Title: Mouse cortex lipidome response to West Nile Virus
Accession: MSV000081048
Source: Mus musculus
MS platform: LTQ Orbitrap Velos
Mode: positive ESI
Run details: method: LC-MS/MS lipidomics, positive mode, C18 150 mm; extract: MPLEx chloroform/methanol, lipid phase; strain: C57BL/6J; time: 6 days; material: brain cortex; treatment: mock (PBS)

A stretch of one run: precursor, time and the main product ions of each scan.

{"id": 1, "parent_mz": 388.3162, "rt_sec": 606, "peakList": {"128.868": 1,"163.132": 9,"170.826": 1,"183.209": 2,"187.105": 2,"188.102": 1,"196.085": 1,"209.258": 1,"215.183": 1,"228.192": 1,"235.150": 1,"242.195": 1,"255.099": 2,"261.023": 2,"264.266": 2,"271.976": 3,"278.298": 42,"282.051": 2,"286.210": 3,"294.233": 2,"297.228": 1,"307.254": 3,"325.220": 9,"330.987": 14,"332.174": 20,"341.284": 2,"343.140": 100,"344.352": 1,"350.388": 2,"356.401": 1,"370.275": 11,"371.335": 16,"383.187": 1}}

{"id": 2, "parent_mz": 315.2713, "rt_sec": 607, "peakList": {"59.937": 1,"85.110": 3,"162.181": 1,"174.946": 3,"176.106": 4,"177.008": 2,"187.100": 4,"189.081": 3,"201.041": 2,"227.212": 4,"244.216": 3,"255.144": 2,"257.782": 5,"259.093": 11,"261.024": 1,"262.273": 8,"269.190": 4,"279.266": 14,"280.184": 4,"297.233": 100,"298.264": 18}}

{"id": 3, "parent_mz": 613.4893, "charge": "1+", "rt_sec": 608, "peakList": {"90.065": 5,"159.830": 4,"226.102": 5,"264.082": 5,"300.216": 23,"318.227": 100,"336.240": 7,"339.847": 6,"356.069": 13,"357.068": 13,"358.065": 14,"509.206": 11,"527.212": 99,"577.457": 74,"595.465": 18}}

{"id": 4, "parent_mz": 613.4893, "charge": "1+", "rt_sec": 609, "peakList": {"153.120": 2,"164.849": 2,"198.041": 3,"227.240": 2,"260.147": 2,"283.240": 2,"308.287": 2,"318.080": 4,"355.129": 8,"356.051": 16,"356.991": 23,"358.141": 27,"370.087": 2,"372.002": 2,"374.023": 2,"393.143": 2,"410.298": 3,"417.969": 2,"441.218": 2,"444.266": 2,"501.216": 1,"515.427": 5,"527.289": 10,"537.458": 4,"543.168": 5,"550.155": 2,"555.280": 6,"567.240": 3,"568.241": 2,"569.251": 2,"577.445": 89,"578.151": 7,"580.287": 3,"595.478": 100,"596.376": 11,"605.064": 2}}

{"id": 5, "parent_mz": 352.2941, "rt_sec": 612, "peakList": {"121.085": 6,"123.066": 5,"124.036": 55,"152.034": 36,"164.080": 25,"165.122": 35,"165.971": 11,"169.990": 17,"180.083": 45,"184.030": 4,"189.150": 41,"194.097": 36,"207.263": 4,"208.062": 19,"209.093": 25,"210.064": 100,"218.108": 4,"222.042": 20,"225.074": 16,"234.161": 11,"236.112": 43,"237.192": 10,"246.223": 13,"250.194": 12,"251.045": 27,"252.046": 5,"292.263": 42,"310.219": 16,"316.224": 10,"317.307": 9,"320.196": 9,"334.167": 46,"335.028": 22,"335.740": 6,"343.418": 8,"352.297": 72}}

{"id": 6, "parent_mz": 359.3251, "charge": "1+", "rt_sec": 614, "peakList": {"109.052": 1,"111.030": 1,"129.090": 2,"177.016": 2,"193.141": 2,"202.004": 1,"203.105": 1,"206.196": 2,"219.812": 1,"222.155": 1,"235.208": 2,"246.169": 1,"249.122": 1,"260.179": 4,"261.895": 2,"271.111": 2,"272.031": 2,"278.194": 8,"281.082": 1,"291.049": 4,"296.145": 24,"298.064": 5,"299.296": 1,"300.286": 4,"306.321": 1,"313.209": 14,"314.189": 100,"317.212": 1,"323.245": 2,"324.230": 1,"327.267": 3,"340.269": 1,"341.216": 30,"342.242": 13}}

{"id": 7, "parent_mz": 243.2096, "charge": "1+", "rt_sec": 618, "peakList": {"69.081": 2,"85.048": 1,"93.069": 2,"105.087": 2,"107.124": 10,"109.101": 4,"117.048": 2,"119.054": 7,"121.095": 12,"131.017": 29,"133.105": 12,"137.078": 2,"145.048": 45,"145.830": 1,"147.050": 30,"149.153": 14,"159.035": 43,"161.057": 43,"163.197": 9,"173.075": 100,"175.141": 12,"187.068": 62,"201.197": 44,"202.237": 1,"207.190": 2,"215.160": 28,"225.101": 4}}

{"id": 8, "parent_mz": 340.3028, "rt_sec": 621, "peakList": {"96.080": 4,"146.028": 4,"162.005": 4,"169.094": 6,"188.135": 4,"194.115": 14,"206.114": 12,"216.097": 14,"228.133": 20,"232.240": 5,"240.133": 31,"241.910": 5,"296.777": 5,"300.090": 5,"312.379": 5,"316.226": 10,"322.211": 80,"323.259": 5,"324.986": 6,"338.206": 100,"340.301": 5}}

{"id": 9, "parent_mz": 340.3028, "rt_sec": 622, "peakList": {"83.003": 1,"123.049": 1,"151.839": 1,"159.151": 3,"200.005": 2,"216.031": 4,"228.056": 7,"240.066": 13,"257.199": 2,"268.081": 5,"269.166": 1,"278.160": 5,"290.343": 3,"298.219": 1,"308.133": 3,"322.181": 100,"323.179": 8,"326.374": 2,"338.177": 12}}

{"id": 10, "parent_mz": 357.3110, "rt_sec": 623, "peakList": {"89.926": 2,"111.985": 3,"115.116": 3,"125.113": 4,"135.869": 3,"150.150": 3,"170.098": 14,"187.172": 5,"190.188": 4,"212.227": 4,"213.103": 6,"216.109": 7,"217.078": 10,"219.082": 7,"245.196": 6,"249.020": 8,"259.087": 6,"262.267": 4,"267.135": 8,"267.971": 27,"269.033": 100,"270.167": 11,"275.281": 2,"277.292": 4,"294.227": 45,"299.198": 29,"301.111": 27,"311.259": 6,"312.322": 23,"315.165": 9,"323.186": 3,"325.375": 15,"328.025": 9,"334.383": 3,"339.293": 56,"340.222": 20}}

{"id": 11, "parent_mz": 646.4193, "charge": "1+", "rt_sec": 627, "peakList": {"120.957": 6,"138.832": 7,"182.969": 7,"194.116": 9,"209.973": 7,"261.223": 9,"272.922": 8,"273.263": 7,"291.734": 9,"313.120": 100,"369.181": 12,"375.269": 9}}

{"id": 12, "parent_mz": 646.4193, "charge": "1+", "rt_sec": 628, "peakList": {"243.119": 5,"261.263": 9,"278.203": 45,"279.124": 2,"280.104": 1,"313.106": 13,"334.290": 4,"335.181": 2,"338.272": 2,"350.419": 5,"351.949": 3,"353.124": 2,"357.228": 3,"369.131": 100,"374.374": 8,"375.249": 7,"383.910": 2,"439.318": 2,"475.481": 4,"509.237": 2,"517.437": 2,"530.273": 2,"532.289": 2,"533.138": 2,"535.495": 2,"548.463": 2,"561.380": 1,"572.205": 2,"577.418": 2,"584.473": 2,"598.699": 2,"599.637": 4,"601.326": 3,"611.432": 3,"628.543": 15,"629.508": 14}}

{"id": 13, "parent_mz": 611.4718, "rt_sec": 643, "peakList": {"149.045": 14,"150.015": 3,"156.833": 4,"215.057": 4,"221.084": 33,"222.085": 13,"234.084": 4,"239.094": 12,"240.097": 7,"262.256": 4,"281.050": 16,"282.050": 7,"285.008": 14,"286.010": 10,"299.061": 15,"300.061": 11,"355.070": 86,"356.069": 100,"357.068": 6,"400.985": 5,"401.982": 8,"415.036": 9,"416.034": 11,"460.258": 4,"494.416": 4,"556.130": 4,"583.037": 4,"611.475": 16}}

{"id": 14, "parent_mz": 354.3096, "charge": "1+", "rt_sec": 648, "peakList": {"103.100": 100,"133.171": 8,"154.124": 4,"164.147": 4,"167.046": 5,"175.148": 48,"192.066": 10,"196.038": 6,"197.896": 13,"222.152": 6,"226.150": 10,"239.218": 3,"245.163": 6,"262.152": 4,"264.071": 3,"267.062": 79,"268.849": 18,"280.353": 6,"281.239": 6,"282.064": 22,"284.953": 8,"291.325": 3,"294.093": 14,"295.362": 3,"296.208": 2,"297.232": 5,"299.015": 3,"301.922": 3,"308.262": 7,"309.219": 40,"310.299": 4,"319.392": 6,"334.678": 6,"336.358": 66,"337.251": 44,"339.230": 6}}

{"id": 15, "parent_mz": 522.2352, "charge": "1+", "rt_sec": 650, "peakList": {"194.989": 1,"262.210": 2,"294.221": 2,"318.382": 2,"334.333": 1,"350.277": 1,"379.412": 1,"434.352": 1,"449.096": 100,"459.352": 1,"464.387": 1,"466.175": 14,"476.580": 1,"478.302": 2,"486.503": 2,"487.448": 1,"490.560": 1,"503.447": 3,"504.465": 26,"505.194": 58,"505.904": 2,"507.154": 1}}

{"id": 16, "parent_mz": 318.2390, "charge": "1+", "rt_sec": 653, "peakList": {"206.175": 12,"218.070": 6,"234.869": 4,"246.171": 3,"283.181": 4,"300.254": 100,"301.180": 14}}

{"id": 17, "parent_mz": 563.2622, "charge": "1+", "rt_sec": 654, "peakList": {"236.141": 3,"240.099": 3,"264.214": 3,"266.076": 12,"267.111": 3,"268.204": 4,"283.006": 6,"284.126": 16,"284.890": 4,"318.318": 6,"320.337": 4,"334.296": 5,"336.161": 3,"353.434": 3,"406.426": 3,"449.229": 5,"450.903": 3,"461.182": 5,"465.183": 4,"482.222": 3,"499.336": 3,"500.205": 5,"503.346": 6,"505.324": 14,"507.275": 100,"517.461": 7,"518.281": 20,"519.389": 15,"520.175": 5,"527.315": 5,"528.445": 5,"531.224": 3,"544.273": 9,"545.318": 44,"546.446": 4,"553.786": 3}}

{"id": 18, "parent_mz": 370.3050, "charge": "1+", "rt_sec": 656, "peakList": {"138.987": 6,"154.146": 17,"155.192": 5,"164.084": 7,"179.990": 4,"195.115": 10,"209.873": 8,"219.068": 5,"227.243": 5,"240.770": 15,"277.220": 11,"278.995": 7,"280.231": 5,"281.008": 15,"282.034": 49,"284.094": 24,"288.099": 5,"293.083": 7,"294.293": 39,"296.157": 8,"300.266": 12,"307.154": 52,"311.359": 18,"313.054": 25,"314.104": 100,"325.112": 14,"326.289": 8,"327.142": 7,"328.120": 65,"329.019": 17,"334.306": 7,"335.311": 11,"340.365": 8,"352.211": 51,"353.155": 52,"354.979": 11}}

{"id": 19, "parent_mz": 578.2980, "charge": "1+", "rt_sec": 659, "peakList": {"137.112": 4,"165.152": 4,"220.076": 6,"221.162": 6,"239.189": 8,"247.202": 14,"265.267": 40,"266.213": 6,"279.998": 9,"281.086": 5,"282.150": 27,"283.159": 8,"298.058": 28,"299.228": 6,"300.138": 10,"321.198": 6,"361.261": 19,"406.061": 5,"410.187": 5,"431.926": 6,"437.410": 5,"448.414": 4,"493.208": 6,"518.257": 7,"519.578": 5,"520.360": 5,"522.193": 100,"533.272": 32,"534.276": 6,"542.318": 5,"545.513": 14,"546.351": 6,"559.313": 27,"560.379": 62,"561.334": 34,"566.336": 5}}

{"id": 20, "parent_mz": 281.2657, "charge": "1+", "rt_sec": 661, "peakList": {"123.109": 2,"128.110": 1,"136.997": 1,"142.108": 2,"150.080": 1,"152.111": 1,"156.134": 2,"157.167": 2,"164.202": 1,"165.151": 1,"166.179": 2,"167.060": 1,"171.136": 1,"176.151": 2,"180.195": 2,"182.136": 1,"184.202": 2,"185.172": 2,"197.106": 2,"199.164": 1,"210.075": 1,"211.179": 1,"222.178": 3,"225.236": 2,"245.207": 3,"246.170": 44,"263.287": 16,"264.174": 100}}

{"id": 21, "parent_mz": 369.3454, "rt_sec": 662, "peakList": {"102.060": 5,"149.044": 9,"227.046": 18,"306.251": 5,"313.119": 21,"327.077": 100,"328.081": 7,"369.344": 16}}

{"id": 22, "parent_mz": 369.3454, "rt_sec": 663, "peakList": {"137.037": 2,"147.046": 6,"149.089": 2,"171.222": 4,"195.028": 2,"199.228": 2,"215.250": 1,"227.137": 21,"235.004": 2,"241.149": 2,"243.260": 3,"245.160": 1,"257.190": 2,"261.272": 2,"266.206": 1,"276.254": 5,"279.165": 3,"280.334": 16,"281.117": 25,"283.183": 7,"293.223": 3,"295.283": 3,"305.178": 2,"306.368": 2,"309.294": 1,"313.104": 100,"321.186": 1,"323.195": 6,"324.210": 12,"327.152": 51,"333.234": 10,"334.308": 4,"341.179": 3,"342.413": 2,"351.285": 34,"352.335": 4}}

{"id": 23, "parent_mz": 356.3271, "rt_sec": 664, "peakList": {"104.976": 2,"133.909": 4,"154.067": 2,"168.952": 3,"176.218": 3,"177.148": 4,"200.004": 2,"202.152": 3,"210.817": 3,"216.054": 13,"228.239": 3,"230.210": 3,"238.197": 10,"242.196": 5,"247.854": 3,"256.094": 46,"260.088": 3,"264.186": 3,"266.893": 8,"267.932": 46,"268.909": 5,"284.940": 2,"286.189": 3,"292.272": 2,"296.147": 3,"300.092": 5,"306.183": 3,"310.154": 5,"311.196": 19,"318.332": 6,"321.263": 6,"322.286": 67,"326.158": 4,"338.174": 100,"339.219": 22,"354.312": 4}}

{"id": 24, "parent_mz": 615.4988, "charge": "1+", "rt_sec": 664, "peakList": {"100.939": 5,"124.939": 8,"207.204": 8,"212.792": 6,"233.803": 7,"300.218": 12,"318.226": 33,"319.230": 11,"320.248": 13,"510.206": 27,"527.221": 10,"528.216": 100,"575.514": 5,"579.472": 37,"597.489": 11,"615.503": 6}}

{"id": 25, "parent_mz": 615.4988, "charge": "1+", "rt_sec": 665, "peakList": {"208.141": 2,"213.200": 2,"236.061": 2,"236.998": 2,"242.155": 2,"280.299": 2,"301.198": 3,"341.091": 3,"354.386": 2,"357.096": 6,"359.131": 2,"360.316": 3,"372.038": 2,"444.273": 3,"509.378": 5,"510.247": 32,"527.268": 17,"528.250": 100,"529.126": 2,"530.891": 2,"539.511": 6,"541.306": 2,"552.406": 6,"555.304": 3,"557.558": 3,"558.433": 3,"570.181": 3,"571.524": 4,"579.519": 32,"583.399": 3,"585.402": 3,"597.480": 100,"598.265": 10,"599.449": 2,"600.675": 2,"602.076": 3}}

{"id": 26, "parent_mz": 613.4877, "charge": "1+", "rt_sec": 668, "peakList": {"125.938": 5,"149.807": 6,"158.118": 5,"220.012": 5,"222.043": 6,"269.019": 5,"309.825": 5,"318.227": 6,"355.067": 7,"356.070": 14,"357.071": 9,"358.068": 7,"509.200": 20,"527.213": 100,"577.452": 9,"591.123": 5,"613.489": 8}}

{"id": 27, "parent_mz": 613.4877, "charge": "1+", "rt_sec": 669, "peakList": {"195.018": 4,"223.040": 4,"241.776": 5,"279.981": 4,"282.069": 5,"298.339": 3,"299.214": 4,"333.836": 5,"355.068": 20,"356.082": 61,"357.010": 36,"358.048": 100,"370.269": 6,"407.099": 10,"418.254": 6,"421.697": 4,"425.312": 4,"454.349": 4,"469.269": 3,"481.350": 7,"492.104": 8,"515.328": 4,"525.128": 6,"527.246": 26,"535.738": 4,"546.626": 4,"550.240": 11,"551.120": 8,"553.382": 3,"555.283": 5,"567.256": 7,"569.162": 6,"577.536": 27,"578.280": 6,"595.440": 42,"596.333": 11}}

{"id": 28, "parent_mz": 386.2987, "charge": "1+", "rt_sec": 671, "peakList": {"91.054": 100,"93.070": 98,"95.086": 85,"107.086": 58,"109.101": 76,"119.086": 66,"121.100": 50,"131.085": 46,"145.102": 44,"155.058": 48,"166.121": 62,"214.180": 39,"216.817": 37,"298.017": 43,"324.217": 61,"325.981": 34,"333.280": 66,"340.264": 40,"368.340": 78}}

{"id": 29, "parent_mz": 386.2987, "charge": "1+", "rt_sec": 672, "peakList": {"119.050": 4,"131.119": 4,"132.068": 3,"152.063": 3,"153.124": 2,"168.876": 4,"170.941": 4,"178.215": 3,"185.181": 3,"194.168": 5,"198.094": 4,"216.201": 1,"223.159": 7,"227.244": 2,"230.182": 4,"233.124": 4,"242.046": 5,"251.145": 3,"256.159": 4,"271.294": 5,"284.839": 2,"293.199": 20,"294.173": 4,"301.128": 2,"312.016": 3,"329.164": 2,"340.324": 10,"341.253": 100,"342.269": 6,"350.253": 10,"360.929": 2,"366.353": 5,"368.226": 48,"369.339": 9,"374.246": 4,"379.914": 7}}

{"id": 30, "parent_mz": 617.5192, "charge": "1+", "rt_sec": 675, "peakList": {"125.167": 5,"220.265": 6,"230.251": 5,"276.081": 5,"279.866": 5,"286.213": 6,"288.033": 5,"302.233": 18,"320.243": 100,"338.253": 10,"373.202": 5,"581.487": 54,"596.459": 6,"599.498": 32,"617.513": 12}}
